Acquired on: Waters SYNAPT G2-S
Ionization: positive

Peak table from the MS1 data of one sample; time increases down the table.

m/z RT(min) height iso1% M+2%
292.190 18.43 6.3e2 - -
808.735 18.43 6.0e2 - -
307.202 18.43 5.3e2 - -
184.181 18.43 4.9e2 - -
198.990 18.43 4.3e2 - -
669.210 18.43 3.2e2 - -
309.217 18.51 9.2e2 - -
153.139 18.51 6.6e2 - -
459.280 18.51 5.3e2 - -
441.318 18.51 5.0e2 - -
306.217 18.51 3.4e2 - -
351.099 18.51 3.2e2 - -
608.385 18.56 1.0e3 - -
322.213 18.56 6.9e2 - -
388.253 18.56 5.1e2 - -
320.294 18.56 5.0e2 - -
795.719 18.56 4.7e2 - -
810.733 18.56 4.6e2 - -
308.232 18.56 4.0e2 - -
149.083 18.56 3.7e2 - -
210.160 18.62 5.8e2 - -
228.103 18.62 5.6e2 - -
672.524 18.62 5.4e2 - -
253.190 18.62 3.9e2 - -
424.365 18.62 3.5e2 - -
265.021 18.62 3.1e2 - -
137.097 18.62 2.8e2 - -
693.182 18.70 8.2e2 - -
363.309 18.70 7.9e2 - -
415.252 18.70 6.9e2 - -
207.186 18.70 4.8e2 - -
290.015 18.70 4.3e2 - -
766.689 18.70 3.6e2 - -
239.174 18.70 3.6e2 - -
223.028 18.70 3.5e2 - -
846.695 18.70 3.1e2 - -
435.365 18.70 3.1e2 - -
323.195 18.76 8.0e2 - -
824.773 18.76 6.4e2 - -
343.298 18.76 6.4e2 - -
